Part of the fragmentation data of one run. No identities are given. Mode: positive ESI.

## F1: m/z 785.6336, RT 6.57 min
86.0979:0.038 125.0004:0.094 184.0734:1.000 184.8503:0.025 184.9630:0.068 185.0758:0.372 496.3377:0.027 497.3419:0.029 602.5157:0.027 783.0682:0.186

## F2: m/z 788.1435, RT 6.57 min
125.0003:0.037 184.0736:1.000 185.0755:0.403 186.0779:0.249 187.0800:0.047 603.5415:0.037 605.4868:0.104 729.4780:0.455 772.5757:0.111 773.5895:0.207 774.5875:0.120 784.5845:0.131 785.5859:0.320 786.5893:0.158

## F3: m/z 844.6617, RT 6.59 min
184.0736:0.112 185.0764:0.029 785.5824:0.142 786.5894:1.000

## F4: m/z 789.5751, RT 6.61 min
184.0743:0.283 606.4837:0.045 730.4875:0.224 731.6041:1.000 772.5911:0.032 784.5811:0.026

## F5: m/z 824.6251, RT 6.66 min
184.0730:0.218 766.5706:1.000

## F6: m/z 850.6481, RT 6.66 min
184.0728:0.131 792.5856:1.000

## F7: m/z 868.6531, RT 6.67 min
184.0731:0.112 810.5956:1.000 868.6443:0.201

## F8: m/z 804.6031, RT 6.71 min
184.0735:1.000 478.3236:0.040 504.3423:0.061 550.3264:0.027 605.5510:0.075 619.5580:0.029 621.4664:0.029 663.5194:0.037 676.4414:0.030 745.4877:0.054 745.6096:0.030 746.5872:0.660 760.5903:0.049

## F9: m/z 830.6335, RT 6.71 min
184.0746:0.171 647.5013:0.025 771.5068:0.020 772.5764:1.000

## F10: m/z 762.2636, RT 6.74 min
86.0982:0.030 125.0006:0.069 184.0737:1.000 185.0762:0.417 186.0781:0.167 760.1415:0.076

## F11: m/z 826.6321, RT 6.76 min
184.0734:0.200 766.5770:0.030 768.5885:1.000 794.6073:0.030 826.6335:0.305

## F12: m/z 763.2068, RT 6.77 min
125.0002:0.037 184.0737:1.000 185.0766:0.363 186.0780:0.217 761.1360:0.021

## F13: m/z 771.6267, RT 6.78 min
125.0005:0.025 184.0733:1.000 185.0762:0.163 577.5172:0.020 599.4984:0.078 723.4934:0.109 760.5829:0.698 761.5908:0.092 762.5804:0.038 763.5892:0.026 769.1357:0.026

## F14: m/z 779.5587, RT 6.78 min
184.0735:0.025 478.3272:0.077 504.2822:0.011 504.3443:0.118 577.5152:0.046 596.5215:0.013 596.5443:0.017 610.5166:0.020 638.4353:0.011 651.4374:0.039 720.5294:0.063 760.5851:0.054 760.6164:0.014 779.5609:1.000

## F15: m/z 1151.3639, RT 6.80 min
184.0718:0.071 599.5012:0.024 723.4917:0.078 760.5770:0.942 761.5906:0.148 762.5817:0.024 782.5627:1.000 783.5697:0.128 1151.3586:0.250

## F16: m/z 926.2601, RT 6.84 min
281.0511:0.036 355.0693:0.145 356.0662:0.052 357.0645:0.073 371.1000:0.107 372.1017:0.041 373.0983:0.078 429.0939:0.076 431.0869:0.094 445.1205:0.052 447.1190:0.059 732.5945:0.076 891.2302:0.114 926.2688:1.000

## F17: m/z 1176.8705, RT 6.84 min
184.0736:0.158 760.5825:1.000 761.5909:0.415 762.5862:0.085 782.5615:0.601 783.5792:0.160 786.5997:0.293 787.6041:0.111 808.5753:0.168 810.6077:0.335 811.6121:0.180 832.5779:0.246 834.6006:0.280 1176.8634:0.695

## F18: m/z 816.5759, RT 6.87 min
184.0741:0.720 185.0766:0.110 186.0779:0.104 603.5342:0.101 631.5735:0.095 633.5379:0.102 633.5620:0.116 757.4888:0.120 757.5251:0.299 758.5696:1.000 786.6017:0.868 788.6061:0.134 798.6545:0.122 811.6031:0.096

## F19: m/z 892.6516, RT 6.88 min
184.0727:0.102 810.5806:0.026 834.6025:1.000

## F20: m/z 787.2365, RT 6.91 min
86.0980:0.044 125.0004:0.095 184.0733:1.000 184.8505:0.034 184.9629:0.050 185.0757:0.190 524.3692:0.032 525.3727:0.021 784.0786:0.033 785.0790:0.085

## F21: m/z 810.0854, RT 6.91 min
86.0976:0.022 124.9999:0.054 184.0736:1.000 524.3699:0.033 786.5992:0.025 787.6013:0.024 807.9967:0.108 808.5809:0.026

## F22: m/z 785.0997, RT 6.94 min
86.0972:0.021 125.0003:0.040 184.0733:1.000 185.0758:0.095 604.5375:0.037 760.5801:0.028 760.6098:0.027 761.5811:0.020 782.5739:0.022 783.5718:0.044

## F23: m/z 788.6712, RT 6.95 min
86.0981:0.032 125.0007:0.078 184.0742:1.000 184.9634:0.031 185.0767:0.511 186.0786:0.308 525.3699:0.032 526.3755:0.028 786.0818:0.165

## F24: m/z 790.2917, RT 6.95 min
125.0003:0.033 184.0736:1.000 185.0765:0.487 186.0781:0.433 187.0810:0.089 605.5491:0.118 786.6030:0.035 787.5895:0.036 788.6014:0.099

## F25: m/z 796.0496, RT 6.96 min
184.0736:0.417 185.0763:0.049 786.5966:0.646 787.6035:1.000 788.6033:0.505

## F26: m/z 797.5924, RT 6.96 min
184.0731:0.572 185.0770:0.055 603.5339:0.030 608.5657:0.054 625.5159:0.125 749.5012:0.156 786.5961:1.000 787.6028:0.102 789.6035:0.038 790.6107:0.022

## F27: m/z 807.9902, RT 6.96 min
146.9785:0.023 184.0728:0.604 185.0768:0.058 603.5386:0.061 625.5094:0.201 749.5062:0.255 786.5915:0.902 787.5964:1.000 788.6014:0.307 805.9805:0.020

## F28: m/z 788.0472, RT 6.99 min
86.0980:0.032 125.0005:0.071 184.0735:1.000 185.0762:0.288 186.0774:0.024 785.0737:0.054

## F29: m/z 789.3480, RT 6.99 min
124.9996:0.034 184.0732:1.000 185.0759:0.401 186.0773:0.264 187.0798:0.033 774.5956:0.045 786.5943:0.052 787.0777:0.062 787.6019:0.021

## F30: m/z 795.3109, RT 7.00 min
184.0734:0.229 786.5967:1.000 787.6004:0.249

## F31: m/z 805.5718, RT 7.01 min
184.0722:0.050 185.0754:0.009 502.3280:0.115 506.3615:0.098 603.5312:0.046 663.4412:0.040 664.2669:0.014 746.5063:0.011 746.5283:0.014 765.4841:0.015 786.5931:0.060 787.5809:0.009 787.6064:0.014 805.5712:1.000

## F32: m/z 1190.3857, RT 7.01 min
184.0731:0.081 625.5087:0.028 749.5016:0.064 774.5958:0.057 786.5947:0.937 787.5969:0.203 788.6081:0.039 808.5790:1.000 809.5800:0.130 1190.3693:0.463

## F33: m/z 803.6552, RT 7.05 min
184.0736:0.295 185.0775:0.024 604.5361:0.038 743.5713:0.033 744.5890:0.068 745.5914:0.938 786.5901:0.026 803.6447:1.000

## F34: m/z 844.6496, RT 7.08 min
184.0735:0.114 786.5973:1.000 844.6481:0.168

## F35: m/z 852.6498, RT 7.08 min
184.0732:0.124 793.5018:0.050 794.6006:1.000 852.6373:0.320

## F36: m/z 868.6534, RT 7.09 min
184.0728:0.104 810.5981:1.000 868.6440:0.278

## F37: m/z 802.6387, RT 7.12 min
184.0738:0.360 185.0753:0.048 744.5867:1.000 774.6008:0.063 775.6014:0.061 786.6071:0.026 792.6103:0.020

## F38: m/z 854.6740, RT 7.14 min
184.0726:0.120 796.6138:1.000

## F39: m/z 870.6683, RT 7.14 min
184.0739:0.104 812.6100:1.000 870.6631:0.134

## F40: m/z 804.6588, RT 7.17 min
184.0734:0.140 746.6029:1.000 804.6504:0.178

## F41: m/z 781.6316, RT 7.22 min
598.5511:0.571 722.5428:1.000

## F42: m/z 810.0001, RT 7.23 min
184.0727:1.000 598.5527:0.035 604.5457:0.031 625.5578:0.034 626.5422:0.211 748.5580:0.041 750.5129:0.150 750.5683:0.126 781.6300:0.029 784.5879:0.061 785.5944:0.037 785.6552:0.047 807.6214:0.064 807.6519:0.028

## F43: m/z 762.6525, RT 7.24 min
86.0974:0.027 124.9998:0.065 184.0730:1.000 184.9615:0.023 185.0755:0.034 186.0769:0.020 492.3416:0.023 510.3527:0.036 760.1550:0.128

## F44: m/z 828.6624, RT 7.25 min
184.0730:0.135 770.6011:1.000

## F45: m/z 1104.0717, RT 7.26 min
264.2693:0.087 516.5164:0.052 534.5237:1.000 552.5326:0.448 1104.0605:0.281

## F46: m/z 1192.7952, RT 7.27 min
259.1680:0.172 534.5276:0.025 781.6135:0.021 784.5754:0.018 785.6050:0.021 812.6127:0.017 897.5956:0.024 1007.5860:0.065 1063.6057:0.020 1063.6509:0.106 1101.7040:0.014 1119.7161:0.099 1175.7764:0.053 1192.7979:1.000

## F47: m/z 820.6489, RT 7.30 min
184.0733:0.180 762.5976:1.000

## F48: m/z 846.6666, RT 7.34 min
184.0745:0.122 788.6130:1.000 846.6608:0.177

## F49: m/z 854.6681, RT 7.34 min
184.0740:0.119 796.6194:1.000 854.6699:0.135

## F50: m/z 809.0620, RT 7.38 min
125.0008:0.062 184.0737:0.857 185.0810:0.078 504.3382:0.085 524.3785:0.108 624.5723:0.178 625.5039:0.126 625.5700:0.600 625.6182:0.056 667.5732:0.066 748.5604:0.105 749.5573:0.830 788.6080:1.000 789.6350:0.089

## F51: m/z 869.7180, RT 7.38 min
184.0740:0.189 811.5825:0.029 811.6662:1.000 869.7119:0.154

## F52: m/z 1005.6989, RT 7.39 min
184.0736:0.129 811.5883:0.050 811.6652:1.000 1005.6887:0.207

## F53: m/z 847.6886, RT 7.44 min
184.0742:0.127 788.6130:0.090 789.6163:1.000

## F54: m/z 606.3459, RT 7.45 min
215.1436:0.154 223.0522:0.375 224.0553:0.194 271.2065:0.315 272.2103:0.414 279.1153:1.000 280.1187:0.831 297.1244:0.165 298.1291:0.146 335.1778:0.662 336.1809:0.884 494.1914:0.206 550.2551:0.336 604.3746:0.142

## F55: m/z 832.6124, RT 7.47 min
184.0742:0.558 185.0768:0.066 649.5070:0.040 773.5035:0.042 773.6263:0.025 773.6579:0.049 774.5659:0.026 774.6513:1.000 788.6177:0.021

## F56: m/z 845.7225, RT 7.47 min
184.0735:0.120 786.5931:0.098 787.6015:1.000

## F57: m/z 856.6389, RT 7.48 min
184.0734:0.192 796.6310:0.062 798.6302:0.888 856.6393:1.000

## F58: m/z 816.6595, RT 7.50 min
184.0741:1.000 185.0770:0.241 186.0786:0.090 758.5681:0.799 814.0176:0.050

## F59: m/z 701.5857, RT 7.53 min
59.0620:0.130 184.0717:0.107 581.5486:0.037 603.5231:0.062 603.5554:0.038 701.5806:1.000

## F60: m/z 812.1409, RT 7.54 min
124.9993:0.029 184.0733:1.000 185.0776:0.046 752.5304:0.031

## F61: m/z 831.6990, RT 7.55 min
184.0736:0.352 773.6496:0.802 831.6904:1.000

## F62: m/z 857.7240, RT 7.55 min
184.0738:0.162 798.6353:0.034 799.6529:1.000

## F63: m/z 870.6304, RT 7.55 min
184.0726:0.101 811.5565:0.092 812.6162:1.000 870.6382:0.572

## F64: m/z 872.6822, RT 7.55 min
184.0735:0.107 814.6274:1.000 872.6744:0.245

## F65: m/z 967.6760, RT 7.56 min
184.0732:0.133 773.6481:1.000 967.6788:0.219

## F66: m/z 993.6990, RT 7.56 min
184.0732:0.105 798.6360:0.030 799.6531:1.000 993.6917:0.240

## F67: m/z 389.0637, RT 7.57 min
116.9685:0.283 134.9784:0.039 195.0366:1.000 371.0554:0.207 389.0674:0.063

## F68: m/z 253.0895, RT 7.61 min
59.0634:0.451 88.9378:0.029 114.9529:0.024 116.9686:0.717 134.9784:0.079 152.9900:0.030 195.0370:1.000 253.0905:0.102

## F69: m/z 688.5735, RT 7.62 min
285.2058:0.030 299.2318:0.024 301.2023:0.031 341.3049:0.350 495.4026:0.959 509.4199:0.229 523.4343:0.201 537.4494:0.233 551.4659:0.211 565.4751:0.194 567.4492:0.025 579.5046:0.117 581.4803:0.025 688.5673:1.000

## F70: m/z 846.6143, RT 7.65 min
184.0735:0.134 661.6137:0.036 787.5612:0.072 788.6124:1.000

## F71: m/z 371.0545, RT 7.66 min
59.0624:0.050 116.9687:0.355 134.9778:0.036 159.0132:0.037 184.8529:0.070 195.0356:0.923 252.9536:0.046 259.1935:0.036 268.2621:0.040 268.9526:0.095 310.9986:0.091 329.0069:0.190 353.0489:0.076 371.0561:1.000

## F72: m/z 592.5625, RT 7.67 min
236.2384:0.030 250.2510:0.042 250.2637:0.040 262.2537:0.416 264.2700:0.084 280.2636:0.056 312.3245:0.023 544.5460:0.037 556.5413:0.095 574.5514:1.000 592.5600:0.321

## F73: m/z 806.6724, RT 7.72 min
184.0735:0.216 389.3027:0.043 586.5842:0.058 604.5983:0.055 665.5785:0.052 748.6179:1.000 777.0944:0.026

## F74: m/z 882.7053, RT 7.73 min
184.0730:0.103 824.6478:1.000 882.6980:0.140

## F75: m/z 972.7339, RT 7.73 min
252.2720:0.026 264.2682:0.142 282.2747:0.024 612.6077:0.122 630.6142:0.905 648.6202:0.159 792.6483:0.029 792.6860:0.023 912.6439:0.075 954.7151:1.000 972.7307:0.858

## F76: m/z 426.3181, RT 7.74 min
79.0591:0.013 86.0988:0.021 118.9230:0.030 136.9342:0.012 162.9460:0.165 184.0691:0.021 222.0204:0.046 240.0224:0.012 264.2699:0.170 374.3884:0.034 387.7747:0.012 404.3196:0.030 417.3159:0.192 426.3202:1.000

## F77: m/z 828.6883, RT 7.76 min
184.0722:0.345 282.2736:0.076 300.2905:0.056 626.5873:0.238 629.6176:0.054 630.5986:0.106 647.6192:0.058 648.6231:0.468 666.6372:1.000 750.5797:0.321 768.5217:0.230 770.6008:0.292 809.6585:0.110 810.6677:0.414

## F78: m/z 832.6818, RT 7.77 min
184.0730:0.122 612.6126:0.032 630.6171:0.030 774.6325:1.000 792.5512:0.023 803.1176:0.030

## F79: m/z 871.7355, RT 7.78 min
184.0738:0.195 813.6800:1.000 871.7338:0.124

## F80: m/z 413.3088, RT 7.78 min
146.8773:0.039 148.8895:0.068 162.9480:0.160 222.0204:0.063 232.9846:0.472 250.9972:0.076 264.2663:0.071 293.0051:0.602 311.0129:0.070 311.0288:0.029 353.0391:0.069 378.3085:0.033 404.3067:0.257 413.3126:1.000

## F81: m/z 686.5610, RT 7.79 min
145.1031:0.059 201.1625:0.068 215.1842:0.069 229.1991:0.086 295.2377:0.088 313.2513:0.145 339.2885:0.607 365.3076:0.109 387.2903:0.280 523.4523:0.102 651.5327:0.556 669.5394:0.854 669.5696:0.194 686.5684:1.000

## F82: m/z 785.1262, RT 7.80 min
184.0722:1.000 185.0831:0.024 623.6267:0.023 643.5870:0.035 759.5673:0.057 760.5787:0.083 767.6364:0.083 782.5836:0.065 783.0875:0.026

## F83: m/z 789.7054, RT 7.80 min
125.0004:0.033 184.0741:1.000 185.0772:0.375 186.0783:0.142 771.6602:0.081 787.1404:0.045

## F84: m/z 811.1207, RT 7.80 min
146.9834:0.029 184.0735:0.387 185.0798:0.032 605.6011:0.027 626.5826:0.104 627.5856:0.583 628.5896:0.107 750.5626:0.068 750.5902:0.089 751.5757:1.000 752.5799:0.187 776.5993:0.032 787.6632:0.077 808.6166:0.038

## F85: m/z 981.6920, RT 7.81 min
184.0739:0.147 787.6671:1.000 981.6945:0.218

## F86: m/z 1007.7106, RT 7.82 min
184.0735:0.126 813.6830:1.000 1007.7046:0.242

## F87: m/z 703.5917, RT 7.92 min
59.0622:0.146 124.9981:0.057 184.0737:1.000 264.2682:0.042 341.2763:0.042 341.3122:0.198 395.3016:0.034 402.2869:0.057 429.3746:0.153 465.4042:0.037 578.5475:0.068 605.5464:0.056 668.5446:0.823 685.5479:0.030

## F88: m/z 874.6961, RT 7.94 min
184.0731:0.297 815.5783:0.022 815.6895:0.035 816.6531:1.000

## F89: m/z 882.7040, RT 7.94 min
184.0728:0.105 464.3397:0.028 824.6500:1.000

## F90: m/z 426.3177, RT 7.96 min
86.0989:0.018 118.9227:0.020 162.9460:0.146 180.9565:0.017 184.0710:0.034 222.0169:0.014 262.2537:0.078 301.1663:0.014 322.0505:0.015 345.2167:0.015 409.3460:0.017 411.3200:0.023 417.3156:0.243 426.3188:1.000

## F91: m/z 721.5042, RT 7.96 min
59.0637:0.059 184.0720:0.019 313.2771:0.040 551.4999:0.007 580.5330:0.213 719.1727:0.029 721.5056:1.000

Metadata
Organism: Homo sapiens
Study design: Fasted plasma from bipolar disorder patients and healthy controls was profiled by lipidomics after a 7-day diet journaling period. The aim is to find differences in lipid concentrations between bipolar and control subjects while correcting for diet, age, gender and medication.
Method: positive mode QTOF
Material: fasted plasma
Clinical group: bipolar disorder (type I)
Data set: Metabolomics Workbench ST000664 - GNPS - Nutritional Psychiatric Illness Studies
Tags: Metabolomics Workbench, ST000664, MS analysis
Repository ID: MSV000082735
